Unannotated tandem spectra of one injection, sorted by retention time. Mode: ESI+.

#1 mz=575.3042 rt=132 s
120.0838(30)
213.1290(23)
216.1067(14)
217.1337(73)
218.1394(14)
226.1221(29)
245.1306(85)
304.2021(15)
331.1652(39)
428.2133(100)
429.2285(17)
447.2563(30)
530.2941(28)
532.2980(16)

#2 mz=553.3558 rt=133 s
147.0783(14)
183.1512(11)
211.1463(19)
227.1047(5)
244.1319(100)
245.1333(10)
310.2137(5)

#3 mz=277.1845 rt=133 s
70.0672(100)
84.0455(17)
86.0992(16)
130.0547(41)
147.0788(27)
151.1281(13)
165.1374(17)
169.1345(62)
183.1484(97)
194.1415(49)
211.1452(71)
227.1001(38)
244.1300(32)
245.1316(16)

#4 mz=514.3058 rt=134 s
155.0831(31)
169.1354(16)
187.0705(24)
197.1300(30)
243.1311(23)
254.1526(16)
256.1311(20)
261.1450(13)
284.1248(100)
302.1338(15)
318.1680(27)
383.1864(14)
415.2195(95)
416.2283(25)

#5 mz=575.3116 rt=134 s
120.0844(29)
217.1348(77)
218.1395(17)
226.1213(32)
234.1095(14)
245.1324(71)
251.1357(14)
331.1619(89)
332.1585(17)
346.1494(12)
428.2191(100)
429.2243(36)
447.2495(12)
575.3120(49)

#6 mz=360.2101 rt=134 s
104.0560(11)
116.0695(8)
120.0789(20)
132.1029(11)
160.0901(8)
197.1282(17)
201.1161(12)
211.1451(9)
217.1347(20)
218.1361(10)
229.1577(100)
230.1601(14)
247.1244(12)
263.1373(10)

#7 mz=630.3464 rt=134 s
120.0825(10)
147.0800(12)
186.1273(16)
217.1140(12)
227.1013(10)
244.1311(100)
245.1427(14)
260.1719(10)
365.1465(11)
387.2057(17)
391.1928(14)
392.6990(11)
429.1921(11)
431.2413(11)

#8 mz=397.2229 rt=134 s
70.0683(17)
86.0991(7)
110.0750(15)
127.0894(15)
155.0929(17)
169.0611(14)
183.0790(15)
183.1465(25)
197.1647(7)
211.1606(8)
217.1277(11)
229.1569(100)
230.1589(12)
266.1251(12)

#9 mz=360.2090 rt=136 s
70.0682(9)
116.0725(4)
179.0480(4)
181.1007(7)
184.0945(4)
201.1271(4)
211.1472(5)
217.1381(18)
218.1354(7)
229.1554(100)
230.1597(20)
231.1605(7)
263.1471(11)
312.1833(6)

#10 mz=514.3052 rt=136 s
155.0842(32)
169.1343(51)
187.0725(18)
211.1420(21)
213.1219(25)
216.1449(18)
226.1201(23)
229.1532(47)
243.1289(36)
256.1454(19)
284.1246(97)
285.1313(23)
415.2207(100)
416.2246(20)

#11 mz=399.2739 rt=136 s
70.0648(7)
110.0720(5)
143.1217(15)
158.1444(4)
171.1123(6)
183.1455(7)
213.1267(5)
225.1388(4)
229.1570(100)
230.1588(15)
231.1582(5)
316.6554(4)

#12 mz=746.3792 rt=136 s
195.0759(9)
217.1347(59)
226.1553(19)
244.1668(100)
259.0731(37)
292.1319(9)
356.1275(11)
439.2016(10)
445.2379(8)
475.1998(9)
488.2849(9)
489.2979(9)
682.3577(30)
683.3646(14)

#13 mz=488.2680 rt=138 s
70.0687(16)
120.0846(16)
147.0814(19)
217.1354(49)
227.1080(11)
233.1300(9)
243.1161(5)
244.1319(100)
245.1291(30)
246.1340(12)
279.1293(6)
341.1859(71)
342.1891(16)
378.9276(6)

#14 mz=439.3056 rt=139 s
70.0706(12)
72.0772(12)
86.1012(37)
183.1526(79)
184.1500(40)
211.1458(100)
213.1261(49)
214.1299(14)
217.1259(15)
226.1146(13)
229.1585(78)
304.1461(13)
326.2141(47)
327.2183(23)

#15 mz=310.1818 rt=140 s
70.0680(42)
84.0830(19)
98.0660(11)
104.0562(18)
110.0751(11)
120.0840(44)
129.1028(18)
130.0885(28)
147.1180(38)
217.1360(51)
226.1507(25)
244.1663(100)
245.1604(9)
300.1714(17)

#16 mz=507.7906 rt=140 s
197.1290(20)
217.1189(100)
245.0946(31)
255.1133(19)
266.1258(30)
283.1137(29)
310.0103(18)
314.1762(25)
328.1739(33)
346.1517(28)
363.1849(31)
392.1807(18)
443.2232(20)
474.2092(43)

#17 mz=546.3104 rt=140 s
70.0686(8)
136.0759(19)
143.1181(9)
173.1362(5)
228.1328(7)
233.1317(100)
234.1357(8)
244.1613(5)
261.1282(47)
262.1296(9)
268.1660(11)
269.1682(7)
279.1353(16)
376.1967(11)

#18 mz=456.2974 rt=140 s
115.0881(20)
169.1336(55)
197.1300(79)
198.1250(32)
226.1228(100)
228.1328(18)
242.1539(82)
243.1405(47)
244.1356(31)
260.1696(43)
261.1665(19)
340.1877(49)
357.2168(96)
358.2160(20)

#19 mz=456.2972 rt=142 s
132.1057(24)
169.1375(41)
197.1313(48)
198.1269(57)
226.1220(100)
227.1180(17)
242.1545(72)
243.1385(44)
244.1307(19)
260.1653(35)
263.1443(25)
340.1910(24)
357.2180(99)
358.2122(16)

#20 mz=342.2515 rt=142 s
70.0698(4)
86.0959(8)
137.1166(6)
162.1210(6)
170.1718(6)
180.1105(5)
183.1515(21)
211.1516(5)
225.0627(4)
229.1544(100)
230.1649(19)
302.1933(5)
307.1442(5)
313.1947(5)

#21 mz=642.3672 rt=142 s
198.1262(26)
212.1067(18)
226.1212(98)
227.1201(25)
240.0985(16)
241.0902(13)
285.1998(14)
355.1624(70)
356.1630(23)
358.1714(13)
374.1787(21)
455.2206(29)
472.2428(100)
473.2448(26)

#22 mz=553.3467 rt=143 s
183.1502(12)
184.1082(10)
211.1466(17)
212.1029(28)
228.1379(9)
229.1566(100)
230.1194(18)
239.1428(10)
244.1352(21)
245.1140(14)
309.1519(16)
325.1899(20)
343.1962(11)
440.2484(25)

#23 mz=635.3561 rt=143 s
126.0570(7)
158.0966(7)
195.1134(10)
196.0567(7)
217.1169(36)
218.1230(12)
229.1513(6)
244.1336(16)
267.1184(12)
314.1748(100)
315.1827(12)
341.1855(21)
391.2395(7)
392.2528(7)

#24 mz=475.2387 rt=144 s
104.0563(4)
153.0717(8)
159.0632(5)
171.0773(23)
219.0815(22)
229.1560(100)
230.1620(18)

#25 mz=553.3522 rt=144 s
167.0882(8)
183.1495(6)
184.1121(6)
211.1476(14)
212.1055(23)
229.1561(100)
230.1602(9)
245.1360(8)
267.1370(8)
309.1526(15)
310.1588(9)
325.1867(33)
343.1967(12)
440.2464(16)

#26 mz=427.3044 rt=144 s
70.0719(13)
86.1003(9)
115.0859(4)
169.1354(15)
183.1516(17)
185.1639(18)
186.1710(6)
197.1299(12)
211.1450(36)
212.1480(8)
213.1554(6)
215.1409(100)
216.1391(13)
328.2372(6)

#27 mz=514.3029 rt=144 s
70.0667(24)
104.0611(16)
142.1095(17)
155.0860(27)
183.1482(34)
187.0719(14)
199.1387(13)
213.1236(13)
229.1550(100)
230.1561(19)
257.1615(13)
263.1447(21)
333.1179(17)
357.2126(13)

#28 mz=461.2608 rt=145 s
70.0697(7)
157.1010(39)
169.1365(26)
183.1520(18)
205.1027(22)
211.1423(7)
229.1574(100)
230.1574(19)
262.1530(7)
263.1433(61)
264.1443(8)
269.1610(7)
296.1517(8)
360.1925(25)

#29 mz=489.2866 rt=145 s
86.0959(12)
116.0706(13)
136.0775(36)
183.1497(100)
211.1478(76)
233.1290(85)
234.1272(18)
245.1264(13)
261.1251(82)
263.1367(20)
279.1337(52)
280.1401(13)
374.2090(22)
376.1820(29)

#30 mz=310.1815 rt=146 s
70.0693(24)
84.0847(40)
104.0546(22)
120.0853(34)
129.1043(13)
130.0846(18)
147.1168(38)
148.1183(12)
181.1001(12)
217.1352(55)
226.1564(26)
244.1662(100)
245.1667(17)
300.1663(16)

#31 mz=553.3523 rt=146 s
183.1524(9)
184.1093(7)
195.0790(11)
211.1460(19)
212.1032(43)
229.1576(100)
230.1589(10)
239.1403(7)
267.1373(8)
309.1484(21)
325.1906(18)
326.1766(10)
343.1994(9)
440.2522(24)

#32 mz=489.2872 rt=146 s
70.0690(18)
116.0706(21)
136.0779(38)
183.1500(77)
211.1459(68)
229.1579(12)
233.1314(100)
245.1264(8)
261.1265(57)
262.1257(11)
263.1409(16)
279.1374(33)
374.2087(11)
376.1871(11)

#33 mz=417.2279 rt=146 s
70.0701(6)
116.0741(4)
120.0848(13)
127.0902(64)
155.0841(100)
156.0871(5)
214.0902(5)
217.1377(6)
231.0496(4)
244.1697(8)
258.1334(6)
274.1632(6)
297.1508(5)
302.1487(8)

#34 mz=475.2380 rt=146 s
116.0795(6)
159.0840(7)
171.0796(24)
183.1482(6)
185.1548(6)
198.1237(5)
217.1349(7)
219.0807(27)
229.1567(100)
230.1600(40)
231.1673(9)
261.1221(5)
334.7020(6)
378.1592(6)

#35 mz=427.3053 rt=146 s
86.0959(11)
116.0749(16)
169.1352(39)
170.1385(16)
183.1501(58)
184.1501(8)
185.1651(20)
197.1301(17)
211.1465(74)
212.1472(7)
215.1410(100)
265.2041(10)
282.2190(9)
310.2045(11)

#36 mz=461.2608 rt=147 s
70.0613(12)
157.0949(16)
169.1383(13)
170.1302(10)
183.1518(15)
205.1015(14)
229.1570(33)
230.1653(13)
239.0231(10)
263.1413(100)
264.1383(25)
360.1927(58)
361.1963(21)
381.2021(10)

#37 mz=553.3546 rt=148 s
167.0829(9)
183.1495(10)
184.1096(9)
195.0780(10)
211.1452(11)
212.1045(43)
229.1567(100)
230.1592(15)
308.1624(7)
309.1476(16)
325.1886(20)
326.1783(11)
343.1976(10)
440.2505(20)

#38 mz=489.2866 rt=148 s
70.0674(36)
126.0567(27)
136.0774(30)
183.1499(66)
211.1458(100)
229.1542(37)
233.1304(91)
234.1343(21)
245.1290(86)
247.0500(26)
261.1240(56)
263.1398(37)
279.1320(50)
376.1806(32)

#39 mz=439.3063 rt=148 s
86.0969(5)
183.1509(42)
211.1465(26)
229.1551(100)
230.1604(12)
326.2096(66)
327.2139(13)

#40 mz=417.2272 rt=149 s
86.0780(7)
120.0824(17)
127.0895(51)
131.0719(8)
155.0812(100)
159.0916(7)
217.1336(13)
218.1171(7)
245.1215(8)
263.1401(7)
268.0576(8)
285.0522(7)
302.1449(8)
330.1575(11)

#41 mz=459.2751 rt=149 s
70.0690(12)
126.0546(6)
169.1337(50)
170.1382(9)
195.1164(7)
197.1352(18)
205.1008(8)
227.1036(6)
229.1508(12)
263.1410(100)
264.1423(23)
348.1827(8)
360.1915(81)
361.1960(13)

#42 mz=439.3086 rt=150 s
70.0691(7)
86.0997(9)
126.0557(5)
183.1517(24)
211.1455(25)
229.1556(100)
230.1581(11)
326.2098(77)
327.2098(10)

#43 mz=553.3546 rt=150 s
167.0820(16)
183.1485(15)
211.1463(15)
212.1048(28)
213.0971(7)
229.1556(100)
230.1598(18)
308.1617(11)
309.1509(9)
325.1896(28)
326.2025(10)
343.1973(11)
440.2484(15)
553.3466(8)

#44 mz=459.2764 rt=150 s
70.0677(12)
98.0596(13)
167.1135(4)
169.1359(35)
195.1177(8)
197.1304(22)
206.0970(5)
229.1521(7)
245.1247(4)
263.1395(100)
264.1442(10)
307.1324(5)
360.1922(75)
361.1947(20)

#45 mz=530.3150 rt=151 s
127.0876(11)
155.0832(55)
214.1907(8)
216.1448(9)
217.1340(17)
229.1575(100)
245.1270(14)
284.1009(21)
286.1697(8)
302.1470(14)
360.1716(8)
361.1985(9)
362.1683(9)
383.2314(11)

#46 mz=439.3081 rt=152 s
70.0690(7)
86.0988(6)
98.0621(5)
183.1529(24)
211.1466(20)
229.1572(100)
230.1590(9)
326.2113(60)
327.2140(8)

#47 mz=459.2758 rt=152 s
70.0656(8)
167.1224(4)
169.1377(42)
195.1169(8)
197.1300(21)
251.1422(4)
263.1431(100)
264.1444(18)
265.1544(4)
342.2302(4)
360.1952(91)
361.1918(15)
362.2052(4)
364.2139(5)

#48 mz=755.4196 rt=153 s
184.1115(8)
195.0786(7)
212.1054(61)
213.1080(9)
229.1567(100)
230.1573(8)
309.1466(9)
316.1542(13)
326.1721(5)
343.1993(7)
423.2266(5)
440.2534(63)
441.2531(14)
527.2440(6)

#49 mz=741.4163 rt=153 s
155.0813(31)
217.1376(17)
230.1174(100)
231.1154(19)
245.1333(41)
252.1393(29)
337.2254(46)
338.2285(18)
365.2165(47)
440.2495(17)
484.2890(34)
485.2888(17)
512.2841(51)
594.3200(21)

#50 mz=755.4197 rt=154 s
86.1006(5)
184.1095(8)
195.0768(9)
212.1038(59)
213.1101(5)
229.1556(100)
230.1603(14)
264.1376(6)
309.1486(6)
316.1516(8)
413.2042(6)
440.2511(59)
441.2480(11)
527.2427(5)

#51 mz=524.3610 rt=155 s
116.0726(10)
169.1355(78)
170.1370(15)
185.1641(17)
197.1290(100)
198.1332(18)
211.1452(9)
213.1603(25)
215.1402(8)
229.1545(7)
310.2142(21)
312.1918(22)
313.1906(7)
326.1969(6)

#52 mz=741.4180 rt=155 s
155.0835(61)
187.1111(14)
217.1415(25)
230.1155(100)
244.1343(15)
245.1255(21)
252.1364(33)
302.1555(18)
337.2293(56)
365.2204(36)
370.2061(16)
484.2873(50)
512.2791(37)
594.3210(33)

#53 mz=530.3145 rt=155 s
155.0830(27)
173.1359(12)
183.1544(16)
217.1343(25)
225.1004(9)
229.1560(100)
230.1541(13)
245.1290(24)
284.1331(10)
286.1736(14)
302.1495(17)
337.2234(11)
371.1878(9)
383.2253(16)

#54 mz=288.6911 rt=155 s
70.0666(7)
110.0741(100)
116.0719(32)
133.0789(9)
135.0642(8)
139.0938(8)
178.1352(63)
183.1651(6)
206.1273(9)
211.1327(6)
215.1246(10)
223.1593(30)
242.1368(7)
251.1537(16)

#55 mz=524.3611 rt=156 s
116.0761(13)
126.0566(10)
169.1349(84)
183.1526(10)
185.1645(17)
197.1302(100)
198.1322(8)
213.1552(29)
215.1413(21)
229.1534(8)
310.2178(30)
312.1943(27)
326.2053(8)
347.1404(8)

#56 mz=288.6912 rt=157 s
70.0674(14)
93.0431(16)
95.0643(13)
110.0717(90)
116.0724(40)
118.0654(11)
155.0916(12)
178.1344(60)
179.1416(14)
183.1478(11)
204.1707(11)
206.1335(14)
223.1557(100)
251.1541(16)

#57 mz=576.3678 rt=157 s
86.0957(13)
110.0725(17)
116.0772(9)
178.1354(29)
183.1499(45)
211.1454(100)
213.1254(10)
215.1011(10)
223.1522(47)
229.1518(31)
251.1493(33)
324.2197(12)
326.2108(23)
390.2519(9)

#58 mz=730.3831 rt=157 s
147.1096(10)
217.1355(34)
226.1535(12)
244.1685(100)
245.1657(26)
257.0996(5)
340.1311(21)
341.1312(8)
391.2373(8)
392.2192(5)
459.2089(11)
487.1995(6)
488.2792(19)
489.2969(5)

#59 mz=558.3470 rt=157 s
70.0666(9)
84.0851(8)
171.1456(6)
195.1113(7)
199.1399(9)
213.0930(9)
229.1404(8)
263.1404(92)
264.1349(8)
294.1144(6)
327.2095(7)
344.1885(12)
360.1917(100)
361.1962(28)

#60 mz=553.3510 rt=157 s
70.0657(6)
110.0749(6)
183.1478(14)
195.1061(9)
200.1380(8)
201.1221(6)
229.1567(92)
297.1062(7)
326.2093(100)
327.2188(7)
348.1506(6)
439.2043(11)
441.2118(6)
464.7603(6)

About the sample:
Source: Pseudomonas aeruginosa
MS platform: microTOF LC
Strain: PA14
Extract: ethyl acetate/methanol
Genotype: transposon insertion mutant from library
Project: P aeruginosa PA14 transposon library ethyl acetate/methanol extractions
